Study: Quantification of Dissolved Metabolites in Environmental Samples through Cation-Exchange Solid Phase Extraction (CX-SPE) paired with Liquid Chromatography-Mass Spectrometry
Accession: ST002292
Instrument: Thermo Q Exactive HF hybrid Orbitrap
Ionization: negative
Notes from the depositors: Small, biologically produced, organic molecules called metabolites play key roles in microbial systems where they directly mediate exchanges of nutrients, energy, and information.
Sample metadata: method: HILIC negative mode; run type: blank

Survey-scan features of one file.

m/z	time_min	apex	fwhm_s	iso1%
269.116	3.77	3.9e4	11	-
240.089	3.77	3.9e4	27	-
231.100	3.77	3.9e4	10	-
149.046	3.79	1.7e5	11	-
108.019	3.79	1.6e5	11	-
116.024	3.79	1.6e5	10	-
201.078	3.79	1.3e5	11	-
161.046	3.79	1.2e5	10	-
107.037	3.79	1.0e5	12	-
176.082	3.79	9.6e4	13	-
152.046	3.79	7.8e4	8	-
164.082	3.79	7.5e4	22	-
61.027	3.79	7.5e4	6	-
168.999	3.79	6.8e4	17	-
84.044	3.79	6.7e4	15	-
242.105	3.79	4.9e4	17	-
116.958	3.79	4.7e4	26	-
193.073	3.79	4.5e4	45	-
61.010	3.79	4.2e4	18	-
170.046	3.79	4.0e4	8	-
215.105	3.79	3.9e4	11	-
182.047	3.79	3.7e4	8	-
151.070	3.79	3.5e4	8	-
194.076	3.81	1.4e5	26	-
89.023	3.81	7.9e4	89	-
166.957	3.81	6.8e4	35	-
227.419	3.81	5.8e4	18	-
97.028	3.81	3.7e4	33	-
473.283	3.82	9.6e4	66	-
241.085	3.82	5.3e4	19	-
137.071	3.82	4.3e4	31	-
222.078	3.82	3.6e4	11	-
119.048	3.82	3.5e4	13	-
79.956	3.84	1.7e5	16	-
169.976	3.84	1.4e5	9	-
61.027	3.84	8.0e4	15	-
178.062	3.84	4.6e4	16	-
179.093	3.84	4.5e4	7	-
94.962	3.84	4.3e4	70	-
111.008	3.84	3.8e4	11	-
